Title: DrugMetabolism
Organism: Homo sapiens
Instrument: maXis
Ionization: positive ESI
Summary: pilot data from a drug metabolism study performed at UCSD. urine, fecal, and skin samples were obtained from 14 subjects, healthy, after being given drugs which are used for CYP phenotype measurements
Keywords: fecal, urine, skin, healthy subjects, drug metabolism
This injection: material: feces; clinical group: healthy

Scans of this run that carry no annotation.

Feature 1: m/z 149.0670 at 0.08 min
> 70 %: m/z 105.0317
30–70 %: m/z 87.0344 98.9995 127.0300
10–30 %: m/z 131.9983

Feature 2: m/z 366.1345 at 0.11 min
> 70 %: m/z 291.8664 314.9676
30–70 %: m/z 243.0873 261.9391 315.8821 364.2660

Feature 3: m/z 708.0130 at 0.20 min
> 70 %: m/z 89.1028
10–30 %: m/z 705.9798 708.0119
≤ 10 %: m/z 90.1058 363.1325 384.7404 580.7708 602.0186 644.0178 645.0097

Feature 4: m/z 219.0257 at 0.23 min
> 70 %: m/z 219.0253
10–30 %: m/z 86.9880 173.1215 209.0468
≤ 10 %: m/z 132.0301 161.0248 180.0410 184.0139 191.0365 192.0232

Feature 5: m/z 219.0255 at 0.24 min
> 70 %: m/z 219.0255
10–30 %: m/z 97.0216 130.0825 200.0463
≤ 10 %: m/z 121.0328 148.0589 169.0253 198.0979 202.0740 209.0465

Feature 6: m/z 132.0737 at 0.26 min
> 70 %: m/z 132.0736
10–30 %: m/z 90.0508 114.0884
≤ 10 %: m/z 84.0754 86.0686 97.0179 107.0663 115.0452 115.0884 124.0904

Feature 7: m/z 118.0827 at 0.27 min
> 70 %: m/z 118.0825
30–70 %: m/z 101.0563
10–30 %: m/z 100.0705

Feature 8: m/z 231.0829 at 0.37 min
> 70 %: m/z 231.0818
≤ 10 %: m/z 116.0662 128.0695 139.0470 154.0843 155.0611 162.0725 171.0590 172.0905 229.1507

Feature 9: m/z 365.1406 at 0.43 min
> 70 %: m/z 365.1355
10–30 %: m/z 267.0511
≤ 10 %: m/z 145.0885 173.0896 265.1303 289.0249 301.0680 317.0981 342.1269 363.1819

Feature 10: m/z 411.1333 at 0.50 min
> 70 %: m/z 411.1343
10–30 %: m/z 240.0772 272.9082 301.0852
≤ 10 %: m/z 85.0335 182.0332 194.0630 272.1255 337.0685 337.1520

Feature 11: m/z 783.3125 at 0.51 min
> 70 %: m/z 143.0686 221.0990
30–70 %: m/z 203.0883 383.1513
10–30 %: m/z 97.0269 185.0773 325.1073 347.1344 523.8734 729.2022

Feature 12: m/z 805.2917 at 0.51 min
> 70 %: m/z 805.2908
10–30 %: m/z 644.0052
≤ 10 %: m/z 157.0846 185.0373 405.1324 428.0243 540.0393 571.1666 629.8260 729.0492

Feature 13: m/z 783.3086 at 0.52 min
> 70 %: m/z 143.0672 221.1009
30–70 %: m/z 383.1518
10–30 %: m/z 97.0244 185.0803 203.0896 204.0943 222.1119 347.1418 545.2127

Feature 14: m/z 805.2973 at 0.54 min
> 70 %: m/z 805.2895
≤ 10 %: m/z 185.0741 260.0694 526.0388 622.0355 636.6586 638.0873 669.2415 701.3945 740.8771

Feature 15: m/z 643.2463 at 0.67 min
> 70 %: m/z 643.2426
≤ 10 %: m/z 98.9967 330.1037 495.9385 517.9936 523.8698 569.8876 571.5399 582.0278 641.0008

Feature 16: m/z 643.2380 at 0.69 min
> 70 %: m/z 643.2436
10–30 %: m/z 330.1089 331.1110 602.0240
≤ 10 %: m/z 229.0582 337.7205 371.9890 411.1424 432.9914 535.8795

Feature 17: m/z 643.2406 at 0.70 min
> 70 %: m/z 643.2416
10–30 %: m/z 330.1074
≤ 10 %: m/z 181.0438 428.9909 458.4861 542.9392 592.1768 602.0186 622.0287 640.9911

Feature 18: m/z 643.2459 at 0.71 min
> 70 %: m/z 643.2387
10–30 %: m/z 330.1104
≤ 10 %: m/z 284.0768 460.0649 583.2236 583.2608 586.2487 622.0237 627.7650 641.0091

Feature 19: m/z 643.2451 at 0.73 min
> 70 %: m/z 643.2435
10–30 %: m/z 330.1086
≤ 10 %: m/z 229.0259 331.1010 398.0477 436.0949 467.3378 474.0511 641.0060 641.5048

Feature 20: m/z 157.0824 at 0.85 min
> 70 %: m/z 157.0811
10–30 %: m/z 124.9978
≤ 10 %: m/z 106.9919 114.9773 116.9714 124.9737 132.9790 133.9446 142.9787 152.9520

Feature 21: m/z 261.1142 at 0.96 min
> 70 %: m/z 243.1358
30–70 %: m/z 197.1292
10–30 %: m/z 157.1124 164.9175 183.0395 198.0722 219.0530 223.0574 225.1223 244.1313

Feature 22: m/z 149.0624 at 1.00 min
> 70 %: m/z 105.0274
30–70 %: m/z 84.9587 88.0058 139.0153 141.0416

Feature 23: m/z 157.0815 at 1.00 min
> 70 %: m/z 157.0814
10–30 %: m/z 128.9470
≤ 10 %: m/z 106.9784 124.9993 134.9772 143.1595 146.0193 146.9729

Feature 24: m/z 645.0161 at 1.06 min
> 70 %: m/z 645.0159
30–70 %: m/z 643.2433
10–30 %: m/z 134.9995 175.0831 224.0279 463.2135 482.9508 604.2318 641.9872 643.1466

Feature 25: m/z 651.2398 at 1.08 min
> 70 %: m/z 337.1068
30–70 %: m/z 338.1057
10–30 %: m/z 337.1504
≤ 10 %: m/z 310.1298 318.9465 496.9230 512.8898 549.8690 563.7277 632.1700

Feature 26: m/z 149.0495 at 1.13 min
> 70 %: m/z 102.9607 106.0339 123.0800
30–70 %: m/z 84.9609 105.0292 122.0105

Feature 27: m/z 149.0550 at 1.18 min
> 70 %: m/z 149.0570
10–30 %: m/z 105.0355
≤ 10 %: m/z 84.9615 132.0015

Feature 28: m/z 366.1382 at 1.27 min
> 70 %: m/z 366.1382
10–30 %: m/z 228.0125 253.9076 305.9249 306.9714 316.8763 335.8708 340.8779 346.9143

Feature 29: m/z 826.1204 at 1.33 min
> 70 %: m/z 622.0217
10–30 %: m/z 205.0992 623.0370
≤ 10 %: m/z 188.0666 190.0734 263.1235 437.4309 571.0746 621.9566 634.6888

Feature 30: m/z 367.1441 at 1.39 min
> 70 %: m/z 365.1346
10–30 %: m/z 367.1403
≤ 10 %: m/z 188.0704 289.9104 298.8017 325.0318 335.2357 357.2246 361.0905

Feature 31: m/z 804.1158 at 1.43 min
> 70 %: m/z 183.0979
10–30 %: m/z 184.1020 644.0132
≤ 10 %: m/z 203.0460 345.7880 423.1382 477.8054 541.9969 612.7601 616.7841

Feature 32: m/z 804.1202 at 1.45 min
> 70 %: m/z 183.0968
10–30 %: m/z 184.0999 644.0162
≤ 10 %: m/z 182.0386 316.0674 499.8221 507.5690 628.3795 645.0229 756.1055

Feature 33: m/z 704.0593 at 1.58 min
> 70 %: m/z 644.0079
10–30 %: m/z 645.0166
≤ 10 %: m/z 348.8867 360.7499 472.1157 488.8930 531.6605 576.5418 643.9294 659.9882

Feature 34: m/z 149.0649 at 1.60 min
> 70 %: m/z 84.9540
30–70 %: m/z 88.9500 105.0275 132.0028 139.0209

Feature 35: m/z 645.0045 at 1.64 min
> 70 %: m/z 643.2521
30–70 %: m/z 145.0429 174.9992 456.9782 547.9999 553.9310 568.8052 613.3000
10–30 %: m/z 140.0032 448.9031

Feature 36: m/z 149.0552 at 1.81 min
> 70 %: m/z 149.0573
10–30 %: m/z 130.9595
≤ 10 %: m/z 88.9496 105.0265 122.0190 128.0137

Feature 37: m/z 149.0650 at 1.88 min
> 70 %: m/z 105.0264
30–70 %: m/z 103.0716 125.9486 126.9945 130.0075 130.9598 131.9977

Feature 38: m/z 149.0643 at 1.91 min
> 70 %: m/z 105.0294
30–70 %: m/z 121.0451 132.0003

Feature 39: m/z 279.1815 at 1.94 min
> 70 %: m/z 279.1814
10–30 %: m/z 220.1344
≤ 10 %: m/z 177.0141 183.9157 203.1002 207.0530 213.0102 219.1471 257.0649 262.1486

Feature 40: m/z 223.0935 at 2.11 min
> 70 %: m/z 223.0970
≤ 10 %: m/z 85.0240 139.0514 154.9839 173.0444 198.9566 203.8254 206.1039 207.0958 210.0459

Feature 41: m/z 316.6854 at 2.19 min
> 70 %: m/z 149.0584
10–30 %: m/z 127.0343 150.0619 180.0971 275.1677 307.6799
≤ 10 %: m/z 116.0678 241.1395 290.1688 308.1831

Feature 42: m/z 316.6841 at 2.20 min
> 70 %: m/z 149.0572
10–30 %: m/z 150.0597 275.1677 307.6738
≤ 10 %: m/z 185.1031 239.1477 279.1236 290.1724 299.1727 308.1820

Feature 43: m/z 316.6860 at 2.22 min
> 70 %: m/z 149.0574
10–30 %: m/z 150.0601 275.1631 290.1682 298.6798 307.6847
≤ 10 %: m/z 116.0687 239.1415 299.6729 315.1696

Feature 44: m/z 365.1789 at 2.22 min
> 70 %: m/z 365.1779
30–70 %: m/z 347.1720
10–30 %: m/z 228.1307 246.8392 290.9372 307.0717 337.2904 347.1036 359.3483 362.7986

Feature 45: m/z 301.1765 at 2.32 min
> 70 %: m/z 301.1758
10–30 %: m/z 297.1155
≤ 10 %: m/z 129.1092 132.0780 141.0675 164.0720 237.0999 240.1583 255.1034 286.1542

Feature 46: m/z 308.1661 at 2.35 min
> 70 %: m/z 308.1643
10–30 %: m/z 209.1168 298.6737
≤ 10 %: m/z 107.0410 137.0609 141.0617 165.0787 211.0813 286.0113 292.0645

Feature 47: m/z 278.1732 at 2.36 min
> 70 %: m/z 278.1734
≤ 10 %: m/z 107.0451 131.1295 199.1144 225.0911 249.1459 253.0792 260.1243 261.1523 269.1690

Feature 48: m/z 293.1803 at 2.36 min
> 70 %: m/z 293.1797
10–30 %: m/z 131.1248
≤ 10 %: m/z 114.0956 115.1019 214.1230 231.1564 255.1043 264.1567 284.1658 290.1344

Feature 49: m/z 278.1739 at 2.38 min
> 70 %: m/z 278.1731
10–30 %: m/z 131.1250
≤ 10 %: m/z 114.1001 207.0800 219.1257 225.0985 249.1469 267.1037 269.1648 276.1610

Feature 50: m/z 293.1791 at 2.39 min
> 70 %: m/z 293.1808
10–30 %: m/z 131.1227 214.1176 255.1029 264.1562
≤ 10 %: m/z 172.0917 245.0403 250.9383 284.1817 285.7335

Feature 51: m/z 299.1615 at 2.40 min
> 70 %: m/z 299.1588
≤ 10 %: m/z 159.0915 219.0164 251.1575 266.9914 278.0513 280.0601 290.1595 293.0858 295.0959

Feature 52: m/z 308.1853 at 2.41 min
> 70 %: m/z 308.1861
10–30 %: m/z 131.1228 137.0555
≤ 10 %: m/z 122.0376 203.0590 219.0629 249.0780 266.0546 266.0781 279.1630

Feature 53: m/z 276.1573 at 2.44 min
> 70 %: m/z 276.1582
≤ 10 %: m/z 131.1253 157.1059 211.0943 237.0887 247.0731 247.1357 263.0699 265.0875 268.1443

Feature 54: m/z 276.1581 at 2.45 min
> 70 %: m/z 276.1580
10–30 %: m/z 131.1265
≤ 10 %: m/z 98.0563 114.0963 157.1063 211.0952 247.0737 247.1362 263.0729 265.0856

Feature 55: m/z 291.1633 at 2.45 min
> 70 %: m/z 291.1624
10–30 %: m/z 131.1267 157.1066 278.0566
≤ 10 %: m/z 97.0743 98.0569 114.0992 213.1101 235.0787 262.1427

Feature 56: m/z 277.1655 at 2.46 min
> 70 %: m/z 277.1658
10–30 %: m/z 131.1257
≤ 10 %: m/z 98.0564 114.0984 157.1055 247.1343 248.1438 263.0682 265.0872 268.1480

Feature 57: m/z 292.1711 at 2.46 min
> 70 %: m/z 292.1704
30–70 %: m/z 131.1265
10–30 %: m/z 157.1054 217.0482
≤ 10 %: m/z 114.0959 189.0504 235.0726 263.1513 277.0859 278.0549

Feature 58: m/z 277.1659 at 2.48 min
> 70 %: m/z 277.1669
10–30 %: m/z 131.1255 247.0739 248.1452
≤ 10 %: m/z 118.0851 132.1278 157.1060 211.0957 235.0663 268.1647

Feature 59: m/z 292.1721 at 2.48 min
> 70 %: m/z 292.1704
30–70 %: m/z 131.1233
10–30 %: m/z 213.1097 284.1682
≤ 10 %: m/z 112.0733 157.1094 201.0542 245.0587 262.1385 272.0767

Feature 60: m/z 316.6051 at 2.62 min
> 70 %: m/z 149.0563
10–30 %: m/z 150.0609 314.0994
≤ 10 %: m/z 181.0440 248.0876 249.1089 254.0968 255.0034 283.0475 287.0704

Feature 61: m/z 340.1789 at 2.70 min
> 70 %: m/z 338.1087 340.1781
10–30 %: m/z 163.0740
≤ 10 %: m/z 187.0771 194.0435 194.9367 283.1346 317.1390 323.0935 337.0682

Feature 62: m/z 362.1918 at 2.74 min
> 70 %: m/z 362.1923
≤ 10 %: m/z 149.0543 243.0996 269.0324 301.0717 305.0881 311.0847 319.0929 320.1478 340.3768

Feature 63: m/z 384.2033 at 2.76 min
> 70 %: m/z 384.2060
≤ 10 %: m/z 84.0757 134.0446 183.1496 226.9456 251.0662 266.1210 267.1251 352.9399 381.7006

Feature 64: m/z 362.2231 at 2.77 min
> 70 %: m/z 89.0601 133.0830
30–70 %: m/z 102.0650 177.1065
10–30 %: m/z 124.0758 178.9994 235.0101 285.1262 301.1495 355.7298

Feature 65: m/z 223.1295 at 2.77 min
> 70 %: m/z 223.1287
≤ 10 %: m/z 147.0757 161.0920 163.0074 165.1202 182.9511 194.9704 201.0919 207.1435 210.0645

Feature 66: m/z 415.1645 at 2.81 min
> 70 %: m/z 245.0702 263.0787 415.1640
30–70 %: m/z 227.0590
10–30 %: m/z 264.0807 353.1322 357.1328 413.2102 413.2440
≤ 10 %: m/z 303.1891

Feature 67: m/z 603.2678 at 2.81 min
> 70 %: m/z 415.1643
10–30 %: m/z 245.0792 263.0805 337.1017 416.1695 417.1466
≤ 10 %: m/z 281.0954 395.1338 466.7308 516.8367

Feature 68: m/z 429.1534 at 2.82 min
> 70 %: m/z 429.1477
30–70 %: m/z 234.0810 256.1607 413.1645
10–30 %: m/z 114.1419 215.0229 230.0725 334.1147 411.1738 426.2142

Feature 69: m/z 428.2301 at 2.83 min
> 70 %: m/z 428.2300
≤ 10 %: m/z 166.0890 194.1106 313.0715 313.2284 340.1014 341.0806 425.7249 426.2198 426.2517

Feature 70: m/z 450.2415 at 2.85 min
> 70 %: m/z 450.2433
10–30 %: m/z 144.0742
≤ 10 %: m/z 177.1046 199.1279 276.1544 317.0618 361.6997 447.2477 447.7374 448.2285

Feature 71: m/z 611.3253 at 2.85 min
> 70 %: m/z 611.3195
30–70 %: m/z 608.3180
10–30 %: m/z 221.1300 295.2041 341.1364 575.6494 608.8204 609.1403 609.3143
≤ 10 %: m/z 186.0849

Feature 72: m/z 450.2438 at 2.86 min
> 70 %: m/z 450.2441
≤ 10 %: m/z 200.0674 201.1613 258.0403 299.1211 323.1818 343.0826 361.0255 419.0734 421.0226

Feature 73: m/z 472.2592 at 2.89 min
> 70 %: m/z 472.2563
10–30 %: m/z 144.0534 144.0724 221.1415 283.0663 469.2162 469.2465 469.7559
≤ 10 %: m/z 176.0987 210.1126

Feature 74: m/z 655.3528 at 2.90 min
> 70 %: m/z 655.3478
30–70 %: m/z 337.1071 338.1082
10–30 %: m/z 206.1326 240.0950 322.0864 525.2885 644.8657 652.3385 652.8489

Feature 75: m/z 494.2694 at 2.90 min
> 70 %: m/z 494.2713
10–30 %: m/z 491.7632
≤ 10 %: m/z 221.1317 237.1086 254.1418 299.1695 343.1713 473.1774 483.2820 491.2657

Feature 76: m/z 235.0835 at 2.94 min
> 70 %: m/z 233.0774 235.0824
≤ 10 %: m/z 200.0165 225.0635

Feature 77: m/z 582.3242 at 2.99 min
> 70 %: m/z 582.3221
10–30 %: m/z 241.0915 579.4055 580.3601 580.4066
≤ 10 %: m/z 131.0667 177.1079 319.1369 550.9136 580.3340

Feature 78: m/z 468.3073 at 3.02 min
> 70 %: m/z 468.3062
≤ 10 %: m/z 156.0737 299.0898 328.7622 368.9734 398.6561 413.1017 422.2931 423.3048 450.3073

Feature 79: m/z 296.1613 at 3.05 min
> 70 %: m/z 125.0793 296.1648
30–70 %: m/z 124.0741 126.0882
10–30 %: m/z 211.1224 212.1295 238.0860 267.0626 269.1355 285.1628

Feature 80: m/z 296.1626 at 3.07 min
> 70 %: m/z 124.0715 296.1633
30–70 %: m/z 125.0795
10–30 %: m/z 123.0356 164.0665 196.0908 212.1311 239.1555 270.1330 285.1522

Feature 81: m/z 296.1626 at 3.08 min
> 70 %: m/z 124.0717 125.0790
30–70 %: m/z 270.1361 296.1631
10–30 %: m/z 164.0653 173.0923 191.1091 197.1123 260.0822 283.1456

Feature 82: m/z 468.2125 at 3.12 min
> 70 %: m/z 345.1454
10–30 %: m/z 346.1479
≤ 10 %: m/z 346.1735 346.9286 349.1169 356.9018 388.3597 431.2796 447.2234 465.2798

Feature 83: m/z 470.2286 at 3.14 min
> 70 %: m/z 345.1438
10–30 %: m/z 281.1263 320.0641 331.1974 346.1466 354.1992 468.2810 470.2293
≤ 10 %: m/z 189.0849 373.6941

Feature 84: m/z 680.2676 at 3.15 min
> 70 %: m/z 331.1972 365.1347
30–70 %: m/z 206.1165 208.1328 332.2034
10–30 %: m/z 278.1224 288.1347 322.1007 337.1108 677.3782

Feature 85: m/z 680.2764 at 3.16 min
> 70 %: m/z 331.2019
30–70 %: m/z 322.1070
10–30 %: m/z 208.1339 278.1178 323.1187 332.2060 337.1044 365.1360 447.1955 680.2788

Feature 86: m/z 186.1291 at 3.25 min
> 70 %: m/z 163.1132
30–70 %: m/z 181.1240
10–30 %: m/z 144.9913 145.0988
≤ 10 %: m/z 127.0953 149.0421 163.9415 164.1042 164.1362 179.9732

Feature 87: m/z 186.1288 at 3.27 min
> 70 %: m/z 163.1131
10–30 %: m/z 127.0930 181.1212
≤ 10 %: m/z 83.0806 93.0350 145.0987 164.1267 181.1424 182.0067 186.1280

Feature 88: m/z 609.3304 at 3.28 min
> 70 %: m/z 303.1691
30–70 %: m/z 180.1013 304.1736 484.2447 609.3342
10–30 %: m/z 181.1035 485.2499
≤ 10 %: m/z 265.1050 329.1449 490.7528

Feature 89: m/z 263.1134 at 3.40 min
> 70 %: m/z 261.1089
10–30 %: m/z 263.1151

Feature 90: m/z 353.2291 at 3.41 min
> 70 %: m/z 353.2299
10–30 %: m/z 351.2230
≤ 10 %: m/z 83.0785 127.0899 227.1272 233.1432 268.1613 290.8609 327.1093 346.1225

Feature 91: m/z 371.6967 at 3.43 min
> 70 %: m/z 344.6810
30–70 %: m/z 331.0632
10–30 %: m/z 197.0110 295.0826 313.0868 345.1850 345.6903 353.6826 355.2526 363.1989

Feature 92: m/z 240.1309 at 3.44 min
> 70 %: m/z 163.0736
10–30 %: m/z 105.0300 117.0868 164.0769

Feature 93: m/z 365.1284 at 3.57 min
> 70 %: m/z 131.0838 247.1288 249.0700 282.0757 299.1401 347.2978 358.1614
30–70 %: m/z 99.0762 245.1913 353.1491

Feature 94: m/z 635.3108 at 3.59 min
> 70 %: m/z 345.1446
30–70 %: m/z 346.1604 510.2226
10–30 %: m/z 180.0985 304.1682 632.1642 635.3068
≤ 10 %: m/z 165.0921 212.1541 610.2933

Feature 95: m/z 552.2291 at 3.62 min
> 70 %: m/z 529.2079
30–70 %: m/z 493.1907 511.2073
10–30 %: m/z 395.2248 413.2306 512.2252 530.2183
≤ 10 %: m/z 357.2788 397.2689 531.1998

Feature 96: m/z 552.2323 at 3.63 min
> 70 %: m/z 529.2175
10–30 %: m/z 413.2351 511.2052 513.2020 530.2172 547.2150
≤ 10 %: m/z 175.1525 403.1072 549.3525 549.3843

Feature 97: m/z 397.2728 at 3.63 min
> 70 %: m/z 397.2763
10–30 %: m/z 337.1071
≤ 10 %: m/z 149.1256 208.1060 229.0844 237.1912 255.2175 261.1486 339.0970 374.1434

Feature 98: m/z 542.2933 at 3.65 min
> 70 %: m/z 162.1112
30–70 %: m/z 337.1038 483.2110
10–30 %: m/z 382.9906 401.8334 410.1044 428.3434 485.3846 540.2917 542.2865

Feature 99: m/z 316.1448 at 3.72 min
> 70 %: m/z 149.0573
30–70 %: m/z 180.1001
10–30 %: m/z 150.0592 181.1034 303.1732
≤ 10 %: m/z 217.1160 237.1477 247.0280 253.1129 274.0688

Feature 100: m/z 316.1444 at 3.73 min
> 70 %: m/z 149.0573
30–70 %: m/z 180.1010
10–30 %: m/z 150.0600 181.1053 240.0486 303.1678
≤ 10 %: m/z 138.0862 204.0434 222.0466 233.1540

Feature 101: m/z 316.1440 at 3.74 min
> 70 %: m/z 149.0571
30–70 %: m/z 180.0997
10–30 %: m/z 166.0810 222.0447 240.0549 303.1675
≤ 10 %: m/z 101.0555 124.0799 193.0766 209.0518

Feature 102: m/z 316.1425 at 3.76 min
> 70 %: m/z 149.0576 180.0995
10–30 %: m/z 150.0630 240.0542 303.1699
≤ 10 %: m/z 105.0279 134.0933 222.0432 279.2344 305.1077

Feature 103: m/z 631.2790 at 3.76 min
> 70 %: m/z 631.2804
10–30 %: m/z 303.1666 347.1320 452.1875
≤ 10 %: m/z 275.1935 345.1396 357.2817 359.1368 508.2117 629.3909

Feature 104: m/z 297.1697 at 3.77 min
> 70 %: m/z 166.0833 180.1006
30–70 %: m/z 126.0880 154.0731 235.1321
10–30 %: m/z 127.0964 131.0695 163.0768 164.0671 172.0869

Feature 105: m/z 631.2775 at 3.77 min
> 70 %: m/z 631.2807
10–30 %: m/z 180.0989 303.1750 329.1222 347.1313 365.1529 411.1980 506.1911 509.2103 628.3040

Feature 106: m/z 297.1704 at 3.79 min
> 70 %: m/z 166.0850
30–70 %: m/z 126.0872 154.0734 180.0998
10–30 %: m/z 81.0635 163.0816 167.0885 235.1273 279.2254 291.1726

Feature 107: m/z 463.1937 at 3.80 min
> 70 %: m/z 463.1978
≤ 10 %: m/z 113.0925 164.1472 196.0993 250.2477 287.1949 344.9502 347.1075 453.7374 460.3288

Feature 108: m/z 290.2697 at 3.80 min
> 70 %: m/z 290.2717
10–30 %: m/z 123.0317 186.1324 242.2435
≤ 10 %: m/z 122.0707 217.1945 228.9929 264.8625 268.1837 273.1836

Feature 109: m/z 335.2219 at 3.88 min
> 70 %: m/z 335.2220
10–30 %: m/z 104.9845 149.0545 171.0932 247.1657 255.0002 279.1758 285.0760 303.1178 333.2072

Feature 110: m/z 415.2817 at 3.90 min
> 70 %: m/z 357.2822 413.2711
30–70 %: m/z 358.2850
10–30 %: m/z 85.0488 189.1582 356.6543 374.1664 381.3211 413.0909 413.3303

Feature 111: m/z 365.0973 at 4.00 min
> 70 %: m/z 365.1001
10–30 %: m/z 180.9849 241.1079 290.0097 311.1228 344.0121 363.2595
≤ 10 %: m/z 199.0780 295.0129 312.7186

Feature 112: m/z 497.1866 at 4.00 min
> 70 %: m/z 497.1801
10–30 %: m/z 277.0648
≤ 10 %: m/z 137.1370 337.1029 337.1294 375.1523 417.2707 437.1957 465.8843 495.2925

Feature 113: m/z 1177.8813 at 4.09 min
> 70 %: m/z 357.2792
10–30 %: m/z 358.2821 375.2894 785.5941 786.5939
≤ 10 %: m/z 339.2662 376.2925 749.5781 787.5958

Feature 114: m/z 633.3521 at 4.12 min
> 70 %: m/z 633.3569
10–30 %: m/z 249.0885 351.2181 483.0468 539.2233 564.3789 631.3361
≤ 10 %: m/z 165.0799 267.2082 453.1804

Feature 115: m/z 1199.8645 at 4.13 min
> 70 %: m/z 415.2824 807.5737
30–70 %: m/z 808.5779
10–30 %: m/z 416.2850 433.2926 809.5813
≤ 10 %: m/z 417.2905 434.2968 810.5789

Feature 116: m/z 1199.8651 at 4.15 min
> 70 %: m/z 415.2816 807.5728
30–70 %: m/z 808.5759
10–30 %: m/z 416.2857 433.2935 809.5757
≤ 10 %: m/z 417.2838 434.2973 810.5862

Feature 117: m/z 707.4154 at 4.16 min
> 70 %: m/z 149.0572
10–30 %: m/z 150.0602 315.1225
≤ 10 %: m/z 316.1253 407.0577 409.0545

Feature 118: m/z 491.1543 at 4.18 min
> 70 %: m/z 334.0966
10–30 %: m/z 335.1003
≤ 10 %: m/z 149.0565 475.1081
